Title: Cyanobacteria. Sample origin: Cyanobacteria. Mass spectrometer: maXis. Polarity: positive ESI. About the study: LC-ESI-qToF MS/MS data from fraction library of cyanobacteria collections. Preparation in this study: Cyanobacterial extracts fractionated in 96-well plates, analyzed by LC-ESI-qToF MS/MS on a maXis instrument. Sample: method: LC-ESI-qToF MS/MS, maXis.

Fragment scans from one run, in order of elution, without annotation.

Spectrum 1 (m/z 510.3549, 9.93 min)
(508.5785 100)
(508.5415 89)
(210.1161 59)
(508.3724 52)
(507.8893 39)
(407.3603 35)
(426.7428 35)
(489.8021 35)
(499.3628 35)
(191.1210 33)
(140.9577 33)
(469.8185 33)
(226.9544 31)
(349.7382 30)
(233.2248 29)
(359.3581 29)
(166.0855 29)
(499.8566 29)
(267.1743 28)
(476.7811 28)
(329.6781 26)
(385.3745 26)
(444.2908 26)
(471.0992 26)
(474.4372 26)
(190.1344 25)
(262.8650 23)
(285.2961 23)

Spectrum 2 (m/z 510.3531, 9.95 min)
(508.5785 100)
(508.5536 88)
(508.4383 66)
(499.3517 61)
(499.8540 49)
(133.0838 46)
(507.4277 42)
(254.1425 37)
(329.2404 34)
(232.1324 32)
(402.7975 31)
(472.7911 30)
(215.0755 29)
(330.8644 29)
(373.7113 29)
(210.1132 28)
(471.1124 28)
(500.3638 28)
(379.8036 28)
(470.1161 28)
(492.5589 28)
(507.8604 28)
(285.2725 27)
(373.1997 27)
(508.7392 27)
(288.1539 27)
(470.8370 27)
(398.2328 26)

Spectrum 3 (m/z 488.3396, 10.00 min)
(124.0780 100)
(477.8355 91)
(421.3654 84)
(254.1325 82)
(477.3455 82)
(419.3086 81)
(404.9735 74)
(485.3234 72)
(226.9443 70)
(392.1831 68)
(453.3222 68)
(486.5742 68)
(216.9300 67)
(427.1869 67)
(386.3049 65)
(399.3855 65)
(476.8896 65)
(200.9455 63)
(202.1779 63)
(186.1324 61)
(486.2581 61)

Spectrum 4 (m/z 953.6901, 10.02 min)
(226.9505 100)
(430.9051 91)
(311.2205 83)
(249.8513 80)
(949.7476 72)
(360.9895 68)
(197.1186 67)
(151.0666 61)
(562.2806 60)
(573.0830 60)
(314.2827 59)
(822.5200 56)
(796.7612 55)
(561.2004 53)
(645.8798 53)
(508.2297 52)
(759.8997 52)
(592.8231 51)
(641.2598 51)
(524.4107 49)
(747.7847 49)
(909.4479 49)
(289.1309 48)
(301.2043 48)
(401.1930 48)
(788.3229 47)
(894.4449 47)

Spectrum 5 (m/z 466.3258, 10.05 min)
(247.1998 100)
(455.3323 100)
(330.9001 96)
(109.1002 93)
(445.3940 93)
(256.2560 91)
(400.3042 89)
(359.2103 87)
(199.1215 85)
(192.9741 80)

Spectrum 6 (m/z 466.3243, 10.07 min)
(353.2828 100)
(401.3127 91)
(354.8070 83)
(239.1616 78)
(357.2029 78)
(237.1375 72)
(440.5185 72)
(247.2063 70)
(456.3291 70)
(462.8981 70)
(275.2898 68)
(463.9003 61)

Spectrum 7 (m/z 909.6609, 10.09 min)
(226.9523 100)
(430.9208 24)
(362.9222 23)
(702.8719 19)
(158.9701 17)
(498.8886 16)
(831.1650 16)
(566.8918 15)
(465.2480 13)
(109.1024 12)
(805.2789 12)
(491.1508 11)
(284.8961 11)
(851.3810 11)
(240.2495 11)
(294.9447 11)
(587.4761 11)
(287.3099 11)
(804.8441 10)
(904.4377 10)
(265.1027 10)
(291.9537 10)
(307.1122 10)
(327.2324 10)
(634.8778 10)
(301.2114 10)
(583.3683 10)
(817.4564 10)

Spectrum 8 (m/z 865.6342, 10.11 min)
(865.6221 100)
(226.9491 6)
(837.4737 6)
(388.8544 6)
(106.9531 5)
(320.8596 5)
(861.7576 4)
(791.7355 4)
(436.7545 4)
(313.2792 4)
(563.3289 4)
(336.9121 4)
(536.4617 4)
(615.2206 4)
(749.8218 4)
(229.0308 3)
(329.2551 3)
(611.4764 3)
(353.2641 3)
(729.4805 3)
(158.9585 3)
(498.9196 3)
(280.2688 3)
(611.4351 3)
(819.3805 3)
(200.9458 3)
(321.8718 3)
(639.3763 3)

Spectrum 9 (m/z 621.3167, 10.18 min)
(561.2869 100)
(619.5628 20)
(278.1770 15)
(311.2912 15)
(459.2105 15)
(508.8403 15)
(576.2943 14)
(619.4275 14)
(226.9547 14)
(337.1607 14)
(340.3660 14)
(461.3024 14)
(595.2246 14)
(460.2076 13)
(534.2376 13)
(411.4717 13)
(503.2483 13)
(445.2013 13)
(491.1991 13)
(133.0861 12)
(413.2662 12)
(474.2423 12)
(593.2633 12)
(274.1847 12)
(547.2706 12)
(278.1405 12)
(566.2712 12)
(589.2911 12)

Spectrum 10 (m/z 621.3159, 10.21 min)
(561.2845 100)
(562.2876 23)
(533.2527 18)
(461.2339 14)
(563.2816 12)
(593.2789 11)
(462.2333 11)
(460.2254 11)
(447.2195 10)
(459.2115 8)
(595.2672 8)
(505.2310 7)
(594.2853 7)
(517.2562 7)
(619.4470 7)
(488.2575 7)
(565.2819 7)
(433.2405 7)
(434.2402 7)
(589.2944 7)
(520.2781 7)
(576.2682 6)
(592.2661 6)
(519.2234 6)
(158.9711 5)
(535.2574 5)
(146.1185 5)
(464.6944 5)

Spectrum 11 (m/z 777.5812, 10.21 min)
(777.5703 100)
(226.9513 15)
(327.2468 7)
(140.1412 6)
(556.8762 6)
(262.9004 6)
(277.1158 6)
(442.3253 6)
(540.8828 6)
(602.5015 6)
(660.4482 5)
(269.8682 5)
(302.1871 5)
(371.8552 5)
(536.5081 5)
(217.1177 5)
(465.2480 5)
(494.5619 5)
(604.5453 5)
(215.0580 5)
(371.1647 5)
(643.2895 5)
(208.1244 5)
(286.1135 5)
(775.5596 4)
(774.8749 4)
(775.8721 3)

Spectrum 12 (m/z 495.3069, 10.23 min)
(495.3010 100)
(226.9518 7)
(362.9261 3)
(242.2838 2)
(320.8658 2)
(158.9611 2)
(365.6713 1)
(382.2882 1)
(466.3262 1)
(288.9268 1)
(447.7711 1)
(263.0586 1)
(459.4108 1)
(177.1099 1)
(457.0250 1)
(493.2570 1)
(188.9096 1)
(227.9504 1)
(381.2712 1)
(172.1130 1)
(441.2836 1)
(229.1183 1)
(287.8331 1)
(329.2842 1)
(354.1178 1)
(492.4220 1)
(109.0983 1)
(226.1246 1)

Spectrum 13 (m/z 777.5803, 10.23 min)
(777.5698 100)
(362.9274 9)
(226.9494 9)
(602.5455 8)
(243.1799 6)
(314.2054 6)
(184.0825 5)
(686.4529 5)
(257.0344 5)
(252.8776 5)
(305.0683 5)
(643.8334 5)
(367.2410 5)
(479.0696 5)
(549.2188 5)
(158.9586 4)
(248.9871 4)
(676.5342 4)
(372.2699 4)
(390.2699 4)
(416.0954 4)
(424.2384 4)
(730.6318 4)
(775.5577 4)
(302.2175 4)
(306.8926 4)
(658.8278 4)
(659.7936 4)

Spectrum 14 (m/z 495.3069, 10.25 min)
(495.2999 100)
(226.9516 25)
(381.3045 6)
(363.9403 5)
(430.9070 4)
(459.0229 4)
(268.9601 4)
(464.7503 3)
(310.8769 3)
(479.1787 3)
(446.2353 3)
(288.7862 3)
(369.3343 3)
(288.9163 3)
(158.9636 3)
(120.9871 3)
(382.3564 3)
(493.2159 3)
(216.9008 3)
(471.7945 3)
(362.9251 2)

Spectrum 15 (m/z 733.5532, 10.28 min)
(226.9493 100)
(430.9105 94)
(362.9189 78)
(305.1739 61)
(288.9177 39)
(451.8779 39)
(712.5339 36)
(436.2096 35)
(699.4770 34)
(434.8846 34)
(290.1064 33)
(312.8870 32)
(498.8997 32)
(730.4658 32)
(464.8699 31)
(465.2175 31)
(306.8993 30)
(249.1502 30)
(242.9190 29)
(431.9178 28)
(730.9862 28)
(566.8922 27)
(393.3120 25)

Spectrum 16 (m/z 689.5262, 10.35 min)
(321.6930 100)
(302.8609 84)
(226.9523 80)
(687.4688 72)
(687.8918 72)
(645.7529 70)
(686.4935 67)
(351.7952 66)
(570.5078 66)
(500.3719 64)
(534.2508 64)
(226.2140 62)
(430.9089 62)
(460.8275 62)
(330.0824 61)
(421.2872 61)
(424.8939 61)
(687.4103 61)
(686.9577 59)
(546.5066 58)
(620.9203 56)
(674.4692 56)
(285.1443 55)
(313.2671 55)
(687.2498 55)
(687.4507 50)

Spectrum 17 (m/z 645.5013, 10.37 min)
(645.4921 100)
(642.4260 10)
(642.4846 7)
(226.9481 6)
(576.8719 6)
(277.1021 6)
(363.1668 6)
(556.8189 6)
(635.9982 6)
(630.6189 5)
(643.2705 5)
(158.9609 5)
(269.1946 5)
(558.4639 5)
(643.3829 5)
(301.7016 5)
(414.2778 5)
(275.1608 5)
(458.8428 5)
(442.8671 5)
(488.8502 5)
(166.0903 4)
(643.4738 4)
(306.9002 3)

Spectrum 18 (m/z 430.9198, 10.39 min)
(226.9502 100)
(428.3090 14)
(294.9352 11)
(362.9254 11)
(216.9151 8)
(296.9876 8)
(363.8576 8)
(365.0849 7)
(379.3275 7)
(429.3734 7)
(158.9607 7)
(227.9521 7)
(252.8783 7)
(333.2686 7)
(379.3571 7)
(241.9273 6)
(275.2731 6)
(414.1969 6)
(203.0587 6)
(429.3017 6)
(332.8109 6)
(320.8669 5)

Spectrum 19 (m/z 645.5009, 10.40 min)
(643.2840 100)
(156.1379 49)
(161.0807 46)
(614.8846 43)
(442.8647 41)
(333.2722 38)
(504.8743 38)
(513.3574 37)
(374.8814 35)
(226.9661 34)
(242.9282 33)
(512.8751 33)
(373.2415 32)
(521.4112 31)
(389.8527 30)
(642.5251 30)
(642.9272 29)
(195.0061 27)
(374.4306 27)
(420.8421 27)
(632.4897 27)

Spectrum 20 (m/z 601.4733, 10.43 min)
(226.9482 100)
(142.9305 88)
(158.9600 71)
(352.8378 69)
(599.4374 69)
(437.9158 68)
(599.4034 68)
(252.8775 65)
(465.8275 63)
(500.3636 63)
(255.2250 62)
(430.9000 62)
(294.9471 60)
(252.1406 58)
(263.1424 58)
(598.3983 57)
(362.9188 55)
(247.1938 54)
(449.2561 42)

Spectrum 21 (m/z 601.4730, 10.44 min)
(226.9487 100)
(430.9210 98)
(263.1298 50)
(346.7929 50)
(288.8776 45)
(349.2472 45)
(547.2665 44)
(598.3934 44)
(598.4539 41)
(142.9425 40)
(598.8923 40)
(255.1681 39)
(396.8918 37)
(578.3610 37)
(598.6049 37)
(352.1843 36)
(599.9203 36)
(158.9662 35)
(465.2226 35)
(515.5977 35)
(577.7101 35)
(362.9265 34)
(420.8185 34)
(432.9740 34)
(443.4943 34)
(468.8227 34)
(599.3734 34)
(343.3582 33)

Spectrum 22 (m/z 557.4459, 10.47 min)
(557.4399 100)
(554.3622 11)
(216.1132 6)
(260.2323 6)
(475.3658 6)
(554.8797 6)
(555.8628 6)
(171.8548 6)
(226.9512 6)
(501.3978 5)
(345.3824 5)
(485.3506 5)
(106.9615 5)
(505.1842 5)
(350.8747 5)
(555.3464 4)

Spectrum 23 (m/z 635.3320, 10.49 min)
(635.3231 100)
(561.2856 27)
(226.9496 24)
(362.9235 19)
(430.9152 14)
(562.2879 13)
(498.8996 12)
(563.2936 10)
(158.9624 8)
(633.4075 6)
(461.2326 6)
(564.3094 6)
(487.2543 6)
(459.2158 5)
(462.2270 4)
(535.2619 4)
(593.3105 4)
(565.3072 4)
(292.2263 4)
(533.2546 3)
(607.2913 3)
(536.2922 3)
(277.1825 3)
(431.8775 3)
(363.9297 3)
(397.1578 3)
(191.9062 3)
(505.5781 3)

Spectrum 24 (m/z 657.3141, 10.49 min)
(539.2469 100)
(228.9590 97)
(252.8793 85)
(326.8945 80)
(430.9226 79)
(538.2372 79)
(286.0197 75)
(158.9738 72)
(229.9509 72)
(320.8601 70)
(270.9257 69)
(388.8436 69)
(461.2391 64)
(517.0769 62)
(313.2751 61)
(471.1919 61)
(583.2586 61)
(653.4551 61)
(319.2142 59)
(444.8662 59)
(602.3460 59)
(635.6188 59)
(299.2943 57)
(642.5370 57)
(585.2928 56)
(226.9516 52)
(655.4551 49)
(456.8375 46)

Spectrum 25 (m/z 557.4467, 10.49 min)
(555.3452 100)
(308.9501 76)
(169.1184 75)
(554.3716 69)
(555.8575 66)
(158.9738 64)
(330.8866 64)
(298.9123 63)
(310.8246 63)
(362.9366 63)
(489.4151 63)
(418.7920 61)
(418.8735 61)
(338.9581 59)
(555.4232 54)
(226.9547 53)

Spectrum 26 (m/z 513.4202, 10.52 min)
(510.8487 100)
(511.3404 91)
(307.9077 76)
(510.3388 76)
(374.8854 69)
(511.4141 66)
(242.9265 65)
(306.8903 62)
(408.7830 62)
(511.2314 62)
(509.8103 60)
(471.7817 57)
(371.1605 56)
(158.9636 53)
(226.9468 53)
(284.8152 53)
(309.9857 53)
(344.0218 53)
(318.7939 51)
(361.7953 51)
(511.5588 41)

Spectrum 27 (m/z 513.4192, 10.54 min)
(226.9457 100)
(510.8342 60)
(510.5844 33)
(489.8272 32)
(306.8961 31)
(362.9315 31)
(434.4067 31)
(348.1942 29)
(442.8727 29)
(381.8075 28)
(511.5501 27)
(511.8383 27)
(510.5378 26)
(308.8864 26)
(433.0637 26)
(453.7831 25)
(351.2836 24)
(449.1819 24)
(277.1666 19)

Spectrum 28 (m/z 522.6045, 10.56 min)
(184.8898 100)
(270.3136 83)
(520.5790 58)
(252.8774 54)
(243.9361 42)
(315.1975 38)
(381.2984 38)
(489.3000 38)
(124.0492 36)
(509.4873 35)
(296.2990 34)
(175.1131 33)
(203.9051 32)
(390.2503 32)
(330.8427 30)
(219.1047 29)
(254.2848 29)
(142.9329 29)
(386.8606 28)
(175.9490 27)
(271.3153 27)
(275.1282 27)
(319.8684 27)
(456.8595 27)
(135.0565 26)
(333.0765 25)
(385.9099 25)
(520.3309 25)

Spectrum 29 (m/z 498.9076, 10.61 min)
(226.9500 100)
(158.9649 42)
(430.9107 35)
(362.9264 32)
(495.5667 26)
(235.1648 11)
(227.9508 10)
(388.8492 10)
(386.3242 10)
(496.5244 9)
(243.2946 9)
(496.5737 9)
(392.2972 9)
(386.2460 8)
(482.4340 8)
(252.8680 8)
(320.8621 8)
(364.9217 8)
(182.8934 8)
(330.8136 8)
(496.3171 8)
(456.8460 8)
(294.9367 7)

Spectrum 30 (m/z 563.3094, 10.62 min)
(563.3032 100)
(535.2986 20)
(435.2557 18)
(226.9520 17)
(362.9214 16)
(535.2740 14)
(447.2144 13)
(430.9117 11)
(461.2391 11)
(434.2076 6)
(536.2781 6)
(536.3042 6)
(561.3826 6)
(560.3829 5)
(561.2937 5)
(433.2019 5)
(434.2497 5)
(433.2408 4)
(448.2329 4)
(462.2384 4)
(547.2938 4)
(475.2458 4)
(288.9212 4)
(158.9611 4)
(537.2596 4)
(438.9785 3)
(420.7077 3)
(507.2729 3)

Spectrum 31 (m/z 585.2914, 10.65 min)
(226.9475 100)
(378.9030 55)
(362.9278 34)
(264.2797 31)
(447.9091 31)
(284.9795 30)
(518.4065 30)
(582.8914 30)
(583.4537 30)
(320.8616 29)
(583.3910 29)
(242.8381 28)
(516.2562 27)
(553.2878 27)
(581.8923 27)
(379.9114 26)
(243.9466 26)
(255.2278 26)
(331.1643 26)
(403.3202 26)
(311.9263 25)
(252.8739 24)
(583.3386 24)
(498.6547 24)
(526.3900 24)
(582.5812 24)
(207.0973 23)
(525.3908 17)

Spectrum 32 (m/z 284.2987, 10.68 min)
(116.9706 100)
(261.9810 91)
(266.2960 80)
(69.9188 74)

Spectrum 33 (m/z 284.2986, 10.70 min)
(199.2111 100)
(216.9294 89)
(229.0966 88)
(118.9723 84)
(185.0878 75)
(268.2970 75)
(220.9817 72)
(250.8711 68)
(242.8503 63)
(266.2807 56)

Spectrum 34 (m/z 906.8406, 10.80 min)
(226.9512 100)
(634.8735 28)
(362.9292 23)
(430.9083 21)
(226.9836 14)
(770.8464 14)
(294.9366 11)
(683.4101 9)
(702.8672 9)
(158.9649 9)
(273.1803 8)
(842.9282 8)
(478.2504 8)
(771.3046 8)
(885.5501 8)
(565.2482 7)
(631.3192 7)
(180.9578 7)
(250.8905 7)
(359.2218 7)
(570.8599 7)
(635.0854 7)
(704.8595 7)
(238.9000 7)
(438.5075 7)
(555.2329 7)
(567.8870 7)
(365.0736 6)

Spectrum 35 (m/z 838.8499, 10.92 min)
(226.9507 100)
(158.9622 29)
(566.8895 28)
(362.9245 22)
(498.8961 21)
(227.9548 20)
(634.8736 15)
(702.8663 14)
(430.9116 13)
(703.9149 11)
(454.0340 10)
(295.1794 9)
(386.2341 9)
(259.0227 9)
(568.8788 9)
(242.9221 9)
(635.8732 9)
(320.8691 8)
(770.8632 8)
(135.0055 8)
(216.9152 8)
(294.9445 8)
(665.3824 8)
(146.9824 8)
(213.0950 8)
(556.8381 8)
(363.9337 8)
(592.8280 8)

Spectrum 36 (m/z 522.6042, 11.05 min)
(388.8508 100)
(520.5906 62)
(270.2736 60)
(320.8635 54)
(270.3160 48)
(226.9446 33)
(184.8912 32)
(252.8975 29)
(289.9031 29)
(488.3369 29)
(441.3000 29)
(456.8301 28)
(501.9809 28)
(268.2943 27)
(321.8754 27)
(477.3240 27)
(259.0260 26)
(283.2556 26)
(445.3271 26)
(386.8642 19)

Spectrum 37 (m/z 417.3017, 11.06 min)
(417.2957 100)
(361.2745 8)
(193.0489 6)
(363.2734 5)
(279.2668 5)
(415.4011 5)
(414.2661 5)
(149.0163 5)
(388.3218 5)
(415.3534 5)
(415.2205 4)
(226.9512 4)
(300.7899 4)

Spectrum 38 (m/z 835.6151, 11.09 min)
(226.9504 100)
(441.2944 62)
(702.8639 31)
(634.8729 24)
(442.2945 22)
(362.9225 20)
(430.9128 20)
(770.8558 20)
(566.8838 19)
(417.2971 14)
(833.4210 11)
(315.1569 10)
(498.9052 10)
(158.9621 10)
(415.1497 9)
(227.9552 8)
(228.9646 8)
(361.9355 8)
(466.2270 8)
(295.0804 8)
(512.8348 8)
(703.8655 8)
(832.3527 8)
(360.0901 8)
(198.9729 7)
(216.8888 7)
(226.9932 7)
(804.5217 7)

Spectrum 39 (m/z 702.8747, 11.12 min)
(430.9150 100)
(226.9506 75)
(158.9630 31)
(362.9280 25)
(498.9027 20)
(431.9134 13)
(227.9505 13)
(568.9075 12)
(566.8869 11)
(294.9369 11)
(499.9077 10)
(148.0512 8)
(701.1587 7)
(361.2966 7)
(418.0591 7)
(90.9779 7)
(329.2413 7)
(325.1659 7)
(632.4963 7)
(659.3548 6)
(321.1443 6)
(634.8737 6)
(363.9268 6)
(591.3279 6)
(631.4656 6)
(593.3915 5)
(282.0949 5)
(430.8316 5)

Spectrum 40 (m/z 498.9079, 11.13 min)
(226.9501 100)
(362.9254 23)
(158.9637 19)
(495.5719 16)
(184.8838 14)
(320.8615 11)
(294.9405 11)
(159.9716 10)
(496.3700 9)
(430.9160 9)
(496.5738 9)
(90.9916 8)
(222.1470 8)
(496.3228 7)
(494.5758 7)
(417.2903 7)
(296.8957 7)
(388.8561 7)
(227.0176 6)
(240.2652 6)
(267.8093 6)
(496.2886 6)
(227.9517 6)
(364.9413 6)
(497.3737 6)
(196.9905 6)
(470.3497 6)
(456.3187 5)

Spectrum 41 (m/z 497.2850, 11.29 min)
(226.9489 100)
(494.5626 54)
(495.5670 33)
(362.9273 25)
(158.9629 24)
(455.3083 17)
(495.4905 14)
(228.9516 13)
(497.2845 11)
(242.2500 9)
(136.0578 9)
(206.1968 9)
(287.0169 9)
(319.2178 9)
(464.5664 8)
(310.0356 8)
(156.9801 8)
(268.2950 8)
(294.9301 8)
(329.8882 8)
(475.3486 8)
(227.9633 7)
(473.3113 7)
(430.9261 7)
(190.8956 7)
(457.3407 5)

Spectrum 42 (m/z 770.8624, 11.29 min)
(226.9522 100)
(158.9650 27)
(430.9112 27)
(566.8939 24)
(227.9573 19)
(362.9281 17)
(291.9032 9)
(388.8484 9)
(498.9024 9)
(634.8687 9)
(320.8628 9)
(701.1326 8)
(768.4922 8)
(588.5195 8)
(636.4241 8)
(404.2855 8)
(634.9166 8)
(109.1005 8)
(195.0039 8)
(521.3264 8)
(538.3038 8)
(568.8835 8)
(768.8212 8)
(429.3376 7)
(488.3766 7)
(557.0461 7)
(729.4659 7)
(434.2965 7)

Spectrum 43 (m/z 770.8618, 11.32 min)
(226.9505 100)
(498.9010 51)
(566.8854 36)
(430.9134 31)
(362.9244 25)
(158.9650 25)
(294.9409 12)
(702.8725 10)
(363.9379 9)
(634.8717 9)
(228.9595 8)
(715.3958 8)
(244.0529 7)
(298.9119 7)
(304.8702 7)
(631.2900 7)
(768.6514 7)
(169.0043 7)
(250.9065 7)
(300.9145 7)
(768.7538 7)
(90.9816 7)
(501.9055 7)
(583.2964 7)
(326.2180 6)
(417.2940 6)
(549.0976 6)
(705.5232 6)

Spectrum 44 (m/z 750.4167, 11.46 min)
(709.3776 100)
(712.3840 35)
(711.3796 31)
(226.9523 23)
(710.3902 22)
(746.8438 21)
(430.9154 21)
(747.8386 16)
(748.8433 11)
(748.5732 10)
(748.4835 10)
(566.8839 9)
(695.3165 9)
(376.9224 9)
(494.5476 9)
(242.9156 8)
(273.1570 8)
(438.2401 8)
(522.5886 8)
(549.2969 8)
(683.3470 8)
(498.8814 7)
(624.8267 7)
(241.1909 7)
(362.9885 7)
(447.1512 7)
(520.2980 7)
(216.9237 7)

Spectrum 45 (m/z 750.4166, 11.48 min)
(709.3742 100)
(711.3722 82)
(710.3871 54)
(226.9511 33)
(746.8374 24)
(712.3776 23)
(362.9248 22)
(747.8395 22)
(469.2739 19)
(747.4974 18)
(748.4872 15)
(515.2455 14)
(695.3396 12)
(158.9634 11)
(631.4985 11)
(513.3931 10)
(428.9443 10)
(519.3087 10)
(537.2250 10)
(352.7849 9)
(441.2575 9)
(463.3214 9)
(158.9933 8)
(447.8964 8)
(549.4088 8)
(624.8311 8)
(681.4128 8)
(142.9350 8)

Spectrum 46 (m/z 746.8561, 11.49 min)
(709.3795 100)
(710.3846 28)
(226.9495 23)
(711.3746 20)
(746.8516 15)
(200.9502 13)
(430.9186 13)
(362.9277 12)
(294.9466 12)
(744.8270 10)
(498.8857 10)
(151.9655 10)
(467.3788 10)
(166.8143 10)
(184.8796 10)
(228.9552 9)
(610.7995 9)
(636.7811 9)
(472.9026 8)
(694.3795 8)
(132.9871 8)
(310.9322 8)
(577.4884 8)
(614.8693 8)
(305.1684 8)
(377.0963 8)
(531.3699 8)
(578.7518 8)

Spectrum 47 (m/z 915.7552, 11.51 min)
(469.3638 100)
(470.3663 40)
(362.9225 27)
(471.3632 21)
(226.9506 17)
(639.2808 17)
(579.2563 16)
(420.8873 11)
(857.5474 11)
(515.4432 10)
(607.2368 10)
(430.9196 10)
(496.5819 10)
(216.9211 9)
(158.9634 9)
(179.1099 9)
(243.9531 9)
(608.2943 9)
(711.1002 9)
(262.0715 9)
(465.3694 9)
(906.8534 9)
(472.4013 8)
(551.2585 8)
(514.6844 8)
(839.8456 8)
(294.9333 8)
(543.3569 8)

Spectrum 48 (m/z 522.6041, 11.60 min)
(320.8639 100)
(388.8419 64)
(172.0739 61)
(385.2300 58)
(520.8351 58)
(480.3732 53)
(423.9106 52)
(185.8854 50)
(520.5667 50)
(317.1441 48)
(283.2693 47)
(456.8549 47)
(509.3842 47)
(489.2957 45)
(519.3372 43)
(393.2166 42)
(270.8697 41)
(354.8449 41)
(184.8851 40)
(270.3112 27)

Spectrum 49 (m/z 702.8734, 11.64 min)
(430.9136 100)
(226.9510 89)
(158.9634 39)
(362.9260 17)
(498.9014 16)
(431.9168 15)
(566.8881 13)
(567.8832 9)
(699.4855 9)
(227.9465 8)
(260.1390 7)
(226.9921 6)
(429.6836 6)
(699.0095 6)
(433.7487 6)
(225.9631 6)
(111.0403 6)
(125.9317 6)
(698.4857 5)
(228.9466 5)
(280.2825 5)
(156.9824 5)
(463.2884 5)
(700.6787 5)
(509.4067 5)
(273.8094 5)
(373.2730 5)
(682.5540 5)

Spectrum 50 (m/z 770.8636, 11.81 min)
(226.9502 100)
(430.9135 47)
(362.9247 44)
(498.8990 36)
(566.8896 31)
(158.9618 19)
(228.9597 14)
(706.6397 10)
(767.7051 10)
(634.8706 9)
(432.9170 9)
(770.8551 9)
(292.9587 7)
(500.9188 7)
(200.9578 7)
(626.9286 7)
(468.1043 6)
(227.0780 6)
(263.1207 6)
(502.8616 6)
(384.2901 6)
(233.1799 6)
(682.3259 6)
(179.0307 6)
(431.9242 6)
(159.9644 5)
(301.9209 5)
(363.9318 5)

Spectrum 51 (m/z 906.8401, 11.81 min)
(226.9513 100)
(770.8502 62)
(566.8947 29)
(158.9633 27)
(634.8756 21)
(362.9290 20)
(498.8961 20)
(294.9366 19)
(227.9556 17)
(702.8682 15)
(635.8881 15)
(430.9106 13)
(812.0392 13)
(430.7415 12)
(205.8000 11)
(904.6979 11)
(404.9346 10)
(522.2591 10)
(491.2537 10)
(768.6346 10)
(146.1204 10)
(301.1694 9)
(631.2503 9)
(651.8444 9)
(242.9243 9)
(363.9331 9)
(626.2809 9)
(776.3682 9)
